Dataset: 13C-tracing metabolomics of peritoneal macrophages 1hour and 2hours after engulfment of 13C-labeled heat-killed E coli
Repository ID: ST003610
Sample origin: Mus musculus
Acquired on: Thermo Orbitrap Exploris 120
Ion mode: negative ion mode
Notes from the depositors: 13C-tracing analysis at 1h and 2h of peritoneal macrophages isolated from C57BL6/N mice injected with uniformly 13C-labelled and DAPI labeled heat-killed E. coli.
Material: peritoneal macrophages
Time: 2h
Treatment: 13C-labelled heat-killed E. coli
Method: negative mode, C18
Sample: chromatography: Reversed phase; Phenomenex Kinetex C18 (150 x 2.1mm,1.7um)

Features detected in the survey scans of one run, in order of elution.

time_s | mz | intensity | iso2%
192 | 781.572 | 8.6e4 | -
192 | 623.215 | 7.5e4 | -
192 | 479.118 | 2.5e5 | -
192 | 160.038 | 1.2e5 | -
193 | 417.172 | 1.8e5 | -
193 | 814.516 | 1.3e5 | -
193 | 180.034 | 1.2e5 | -
193 | 112.999 | 1.1e5 | -
193 | 615.371 | 1.0e5 | -
193 | 65.482 | 9.8e4 | -
193 | 667.314 | 8.9e4 | -
193 | 712.487 | 8.7e4 | -
193 | 397.235 | 7.5e4 | -
193 | 647.306 | 3.7e5 | -
193 | 420.153 | 3.6e5 | -
193 | 757.572 | 2.4e5 | -
193 | 65.260 | 2.3e5 | -
193 | 411.234 | 1.3e5 | -
193 | 337.018 | 1.1e5 | -
193 | 650.305 | 1.1e5 | -
193 | 768.512 | 7.4e4 | -
193 | 481.115 | 1.2e5 | -
193 | 822.560 | 1.2e5 | -
193 | 836.544 | 1.2e5 | -
193 | 699.981 | 1.1e5 | -
193 | 714.427 | 9.2e4 | -
193 | 703.595 | 6.7e4 | -
194 | 573.322 | 1.3e5 | -
194 | 759.578 | 3.8e5 | -
194 | 278.050 | 2.5e5 | -
194 | 458.261 | 1.4e5 | -
194 | 315.254 | 1.3e5 | -
194 | 298.156 | 1.3e5 | -
194 | 468.290 | 1.3e5 | -
194 | 147.019 | 9.3e4 | -
194 | 91.317 | 2.4e5 | -
194 | 127.341 | 1.8e5 | -
194 | 160.911 | 1.2e5 | -
194 | 564.250 | 9.9e4 | -
194 | 202.076 | 9.2e4 | -
194 | 281.129 | 9.0e4 | -
194 | 650.521 | 8.8e4 | -
194 | 848.454 | 7.6e4 | -
194 | 278.188 | 7.0e4 | -
194 | 365.279 | 5.1e5 | -
194 | 601.355 | 4.9e5 | -
194 | 731.436 | 4.2e5 | -
194 | 656.458 | 3.6e5 | -
194 | 366.222 | 2.2e5 | -
194 | 838.432 | 1.4e5 | -
194 | 701.534 | 1.4e5 | -
194 | 525.357 | 1.2e5 | -
194 | 97.328 | 1.2e5 | -
194 | 156.866 | 1.2e5 | -
194 | 309.174 | 1.1e5 | -
194 | 819.496 | 1.0e5 | -
194 | 375.286 | 9.5e4 | -
194 | 127.841 | 9.1e4 | -
194 | 753.548 | 8.7e4 | -
194 | 415.174 | 8.5e4 | -
194 | 365.238 | 8.3e4 | -
194 | 834.529 | 8.3e4 | -
194 | 613.560 | 7.4e4 | -
195 | 845.567 | 3.0e5 | -
195 | 367.246 | 2.5e5 | -
195 | 711.477 | 1.8e5 | -
195 | 389.298 | 1.6e5 | -
195 | 353.032 | 1.3e5 | -
195 | 407.060 | 1.2e5 | -
195 | 369.268 | 4.4e5 | -
195 | 187.098 | 1.4e5 | -
195 | 349.073 | 1.2e5 | -
195 | 173.046 | 1.1e5 | -
195 | 83.025 | 1.0e5 | -
195 | 293.175 | 8.8e4 | -
195 | 758.575 | 1.3e5 | -
195 | 830.585 | 1.0e5 | -
195 | 737.494 | 9.2e4 | -
195 | 793.580 | 7.0e4 | -
195 | 349.091 | 3.6e5 | -
195 | 422.150 | 1.8e5 | -
195 | 417.322 | 1.3e5 | -
195 | 712.988 | 1.3e5 | -
195 | 700.486 | 1.2e5 | -
195 | 110.899 | 9.6e4 | -
195 | 197.077 | 7.8e4 | -
196 | 437.305 | 2.6e5 | -
196 | 791.403 | 9.8e4 | -
196 | 521.219 | 9.2e4 | -
196 | 273.075 | 3.3e5 | -
196 | 603.352 | 2.0e5 | -
196 | 435.164 | 1.7e5 | -
196 | 127.341 | 1.6e5 | -
196 | 599.544 | 1.4e5 | -
196 | 89.024 | 1.2e5 | -
196 | 551.363 | 1.0e5 | -
196 | 728.560 | 9.3e4 | -
196 | 389.292 | 2.4e5 | -
196 | 685.965 | 2.0e5 | -
196 | 411.288 | 1.2e5 | -
196 | 618.485 | 8.6e4 | -
197 | 269.249 | 4.3e5 | -
197 | 537.394 | 2.5e5 | -
197 | 367.246 | 2.4e5 | -
197 | 766.516 | 2.1e5 | -
197 | 602.357 | 1.7e5 | -
197 | 565.245 | 1.5e5 | -
197 | 514.370 | 9.2e4 | -
197 | 840.532 | 8.3e4 | -
197 | 281.129 | 7.1e4 | -
197 | 419.169 | 6.3e4 | -
197 | 279.047 | 4.5e5 | -
197 | 740.538 | 2.0e5 | -
197 | 888.532 | 1.9e5 | -
197 | 734.435 | 1.0e5 | -
197 | 82.057 | 8.4e4 | -
197 | 336.966 | 8.0e4 | -
197 | 823.441 | 7.2e4 | -
197 | 99.926 | 2.9e5 | -
197 | 681.543 | 1.5e5 | -
197 | 75.009 | 1.4e5 | -
197 | 277.058 | 9.0e4 | -
197 | 389.292 | 2.4e5 | -
197 | 285.083 | 1.5e5 | -
197 | 677.449 | 1.0e5 | -
198 | 369.268 | 5.4e5 | -
198 | 733.434 | 2.2e5 | -
198 | 511.340 | 1.6e5 | -
198 | 383.257 | 1.0e5 | -
198 | 736.487 | 1.6e5 | -
198 | 759.509 | 1.3e5 | -
198 | 395.239 | 1.0e5 | -
198 | 871.690 | 7.2e4 | -
198 | 365.280 | 4.9e5 | -
198 | 177.913 | 3.2e5 | -
198 | 365.285 | 1.7e5 | -
198 | 699.981 | 1.1e5 | -
198 | 612.386 | 1.1e5 | -
198 | 686.468 | 8.3e4 | -
198 | 129.056 | 7.2e4 | -
198 | 682.546 | 1.2e5 | -
198 | 760.582 | 1.1e5 | -
198 | 551.363 | 8.7e4 | -
198 | 115.004 | 8.0e4 | -
199 | 753.590 | 1.3e5 | -
199 | 819.552 | 1.2e5 | -
199 | 778.553 | 1.1e5 | -
199 | 885.550 | 9.9e4 | -
199 | 266.151 | 9.7e4 | -
199 | 367.246 | 2.2e5 | -
199 | 149.995 | 1.5e5 | -
199 | 829.571 | 1.3e5 | -
199 | 100.934 | 9.4e4 | -
199 | 89.024 | 8.6e4 | -
199 | 889.535 | 1.1e5 | -
199 | 331.284 | 8.9e4 | -
199 | 199.007 | 8.3e4 | -
199 | 505.376 | 7.5e4 | -
199 | 341.044 | 1.4e5 | -
199 | 284.268 | 1.1e5 | -
200 | 343.177 | 2.9e5 | -
200 | 295.264 | 2.1e5 | -
200 | 423.145 | 1.3e5 | -
200 | 849.644 | 1.3e5 | -
200 | 381.240 | 1.3e5 | -
200 | 711.476 | 1.2e5 | -
200 | 125.900 | 1.1e5 | -
200 | 523.341 | 1.1e5 | -
200 | 309.174 | 1.1e5 | -
200 | 819.496 | 1.1e5 | -
200 | 351.087 | 7.9e4 | -
200 | 821.567 | 2.0e5 | -
200 | 96.922 | 1.1e5 | -
200 | 631.365 | 1.0e5 | -
200 | 650.522 | 9.7e4 | -
200 | 789.527 | 7.9e4 | -
200 | 403.138 | 4.1e5 | -
200 | 91.317 | 2.5e5 | -
200 | 389.326 | 2.3e5 | -
200 | 281.249 | 7.8e4 | -
200 | 819.595 | 7.6e4 | -
201 | 509.381 | 3.7e5 | -
201 | 769.535 | 3.2e5 | -
201 | 509.330 | 2.0e5 | -
201 | 661.376 | 1.7e5 | -
201 | 127.341 | 1.7e5 | -
201 | 439.301 | 1.6e5 | -
201 | 767.520 | 1.4e5 | -
201 | 702.543 | 1.3e5 | -
201 | 256.236 | 1.3e5 | -
201 | 80.975 | 1.3e5 | -
201 | 97.328 | 1.2e5 | -
201 | 714.428 | 1.2e5 | -
201 | 80.002 | 1.2e5 | -
201 | 268.059 | 1.2e5 | -
201 | 305.216 | 1.2e5 | -
201 | 573.322 | 1.1e5 | -
201 | 275.049 | 9.5e4 | -
201 | 762.529 | 8.7e4 | -
201 | 793.579 | 7.7e4 | -
201 | 396.296 | 7.5e4 | -
201 | 737.492 | 1.1e5 | -
201 | 144.041 | 1.1e5 | -
201 | 816.575 | 9.4e4 | -
201 | 343.164 | 8.7e4 | -
201 | 237.099 | 7.6e4 | -
201 | 366.222 | 2.5e5 | -
201 | 178.067 | 1.3e5 | -
201 | 798.557 | 1.2e5 | -
201 | 457.275 | 9.0e4 | -
201 | 277.058 | 7.0e4 | -
201 | 285.083 | 1.5e5 | -
201 | 771.533 | 1.2e5 | -
201 | 83.394 | 6.6e4 | -
202 | 369.268 | 4.3e5 | -
202 | 841.579 | 1.8e5 | -
202 | 715.423 | 1.3e5 | -
202 | 112.999 | 1.1e5 | -
202 | 311.982 | 9.5e4 | -
202 | 822.560 | 9.2e4 | -
202 | 781.572 | 7.5e4 | -
202 | 677.448 | 7.1e4 | -
202 | 681.543 | 1.5e5 | -
202 | 529.297 | 9.6e4 | -
202 | 125.900 | 7.4e4 | -
202 | 703.600 | 7.2e4 | -
203 | 159.942 | 1.6e5 | -
203 | 371.138 | 8.8e4 | -
203 | 844.644 | 7.5e4 | -
203 | 848.453 | 7.2e4 | -
203 | 728.560 | 1.2e5 | -
203 | 240.081 | 1.1e5 | -
203 | 565.245 | 1.0e5 | -
203 | 745.558 | 8.8e4 | -
203 | 65.482 | 7.7e4 | -
203 | 820.539 | 7.5e4 | -
203 | 752.588 | 3.1e5 | -
203 | 682.545 | 2.0e5 | -
203 | 134.898 | 1.6e5 | -
203 | 160.937 | 1.5e5 | -
203 | 127.341 | 1.4e5 | -
203 | 135.042 | 1.3e5 | -
203 | 160.911 | 9.9e4 | -
203 | 275.059 | 8.2e4 | -
203 | 844.606 | 7.5e4 | -
204 | 367.256 | 3.6e5 | -
204 | 712.488 | 1.6e5 | -
204 | 780.472 | 1.2e5 | -
204 | 804.472 | 9.9e4 | -
204 | 197.077 | 9.7e4 | -
204 | 778.553 | 9.7e4 | -
204 | 275.050 | 9.2e4 | -
204 | 187.098 | 8.3e4 | -
204 | 575.248 | 8.3e4 | -
204 | 438.308 | 8.2e4 | -
204 | 365.279 | 4.4e5 | -
204 | 392.317 | 1.6e5 | -
204 | 108.902 | 1.5e5 | -
204 | 345.175 | 1.1e5 | -
204 | 822.560 | 9.8e4 | -
204 | 157.863 | 1.4e5 | -
204 | 699.980 | 1.1e5 | -
204 | 539.326 | 1.1e5 | -
204 | 715.511 | 9.1e4 | -
204 | 587.325 | 7.9e4 | -
204 | 704.569 | 2.7e5 | -
204 | 91.317 | 2.2e5 | -
204 | 672.456 | 1.3e5 | -
204 | 712.988 | 1.1e5 | -
204 | 819.552 | 9.5e4 | -
204 | 819.595 | 9.1e4 | -
204 | 403.325 | 7.9e4 | -
205 | 759.509 | 1.6e5 | -
205 | 768.551 | 1.3e5 | -
205 | 348.093 | 1.3e5 | -
205 | 83.025 | 1.2e5 | -
205 | 129.056 | 1.0e5 | -
205 | 866.591 | 1.0e5 | -
205 | 725.497 | 9.1e4 | -
205 | 779.576 | 8.3e4 | -
205 | 365.251 | 4.8e5 | -
205 | 795.551 | 3.2e5 | -
205 | 402.143 | 1.4e5 | -
205 | 703.598 | 1.2e5 | -
205 | 846.438 | 1.0e5 | -
205 | 551.363 | 1.0e5 | -
205 | 898.491 | 9.2e4 | -
205 | 471.274 | 8.5e4 | -
205 | 72.607 | 7.1e4 | -
205 | 899.625 | 6.5e4 | -
205 | 295.264 | 1.7e5 | -
205 | 816.575 | 1.3e5 | -
205 | 781.572 | 1.2e5 | -
205 | 525.357 | 8.8e4 | -
205 | 349.073 | 8.3e4 | -
205 | 389.300 | 3.2e5 | -
205 | 365.285 | 1.9e5 | -
205 | 538.378 | 1.0e5 | -
206 | 248.582 | 2.1e5 | -
206 | 146.997 | 1.5e5 | -
206 | 149.995 | 1.4e5 | -
206 | 97.328 | 1.2e5 | -
206 | 110.899 | 1.0e5 | -
206 | 791.403 | 1.0e5 | -
206 | 343.165 | 7.9e4 | -
206 | 582.404 | 7.8e4 | -
206 | 844.564 | 4.6e5 | -
206 | 367.256 | 3.7e5 | -
206 | 737.625 | 2.6e5 | -
206 | 535.413 | 2.5e5 | -
206 | 713.426 | 2.3e5 | -
206 | 699.517 | 1.2e5 | -
206 | 819.496 | 1.1e5 | -
206 | 493.188 | 1.0e5 | -
207 | 367.246 | 2.9e5 | -
207 | 389.292 | 2.8e5 | -
207 | 819.532 | 2.1e5 | -
207 | 91.317 | 2.1e5 | -
207 | 573.323 | 1.7e5 | -
207 | 453.271 | 1.6e5 | -
207 | 699.478 | 1.6e5 | -
207 | 631.365 | 1.2e5 | -
207 | 222.125 | 1.1e5 | -
207 | 411.234 | 1.1e5 | -
207 | 299.045 | 9.0e4 | -
207 | 761.561 | 8.3e4 | -
207 | 82.946 | 7.7e4 | -
207 | 657.459 | 7.1e4 | -
207 | 850.646 | 6.6e4 | -
207 | 740.636 | 3.5e5 | -
207 | 615.371 | 1.2e5 | -
207 | 383.257 | 1.2e5 | -
207 | 161.022 | 1.1e5 | -
207 | 75.009 | 1.1e5 | -
207 | 611.329 | 9.0e4 | -
207 | 199.007 | 8.9e4 | -
207 | 505.375 | 8.6e4 | -
207 | 793.579 | 8.0e4 | -
207 | 173.046 | 7.7e4 | -
207 | 898.491 | 7.4e4 | -
207 | 798.558 | 7.2e4 | -
207 | 629.368 | 1.7e5 | -
207 | 127.341 | 1.5e5 | -
207 | 822.438 | 9.4e4 | -
207 | 305.216 | 8.5e4 | -
207 | 822.560 | 1.1e5 | -
207 | 281.129 | 7.9e4 | -
207 | 458.262 | 7.4e4 | -
208 | 822.651 | 2.6e5 | -
208 | 389.326 | 2.0e5 | -
208 | 513.303 | 1.1e5 | -
208 | 670.300 | 8.0e4 | -
208 | 365.294 | 7.3e4 | -
208 | 365.253 | 4.7e5 | -
208 | 97.328 | 1.1e5 | -
208 | 445.247 | 1.0e5 | -
208 | 866.591 | 9.2e4 | -
208 | 277.058 | 9.1e4 | -
208 | 461.349 | 8.8e4 | -
208 | 651.515 | 7.4e4 | -
208 | 112.999 | 6.3e4 | -
208 | 278.188 | 5.8e4 | -
208 | 818.527 | 3.2e5 | -
208 | 630.370 | 8.8e4 | -
208 | 819.594 | 8.1e4 | -
208 | 850.491 | 7.5e4 | -
208 | 419.169 | 6.6e4 | -
208 | 583.398 | 1.2e5 | -
208 | 547.235 | 1.2e5 | -
209 | 686.468 | 1.1e5 | -
209 | 650.521 | 9.7e4 | -
209 | 365.280 | 4.3e5 | -
209 | 389.325 | 2.0e5 | -
209 | 739.632 | 1.5e5 | -
209 | 493.188 | 1.2e5 | -
209 | 806.487 | 7.2e4 | -
209 | 821.649 | 4.3e5 | -
209 | 649.303 | 2.4e5 | -
209 | 331.284 | 1.4e5 | -
209 | 868.607 | 1.3e5 | -
209 | 780.471 | 1.3e5 | -
209 | 194.906 | 9.2e4 | -
209 | 814.560 | 7.9e4 | -
209 | 548.425 | 7.7e4 | -
209 | 778.575 | 1.8e5 | -
209 | 307.195 | 1.5e5 | -
209 | 309.174 | 9.8e4 | -
209 | 529.297 | 9.7e4 | -
209 | 178.067 | 9.3e4 | -
209 | 844.607 | 9.1e4 | -
209 | 680.576 | 7.8e4 | -
209 | 725.496 | 7.5e4 | -
210 | 369.268 | 4.6e5 | -
210 | 514.358 | 3.9e5 | -
210 | 734.615 | 1.3e5 | -
210 | 75.506 | 1.2e5 | -
210 | 365.290 | 1.1e5 | -
210 | 710.973 | 9.9e4 | -
210 | 703.599 | 1.2e5 | -
210 | 799.554 | 1.0e5 | -
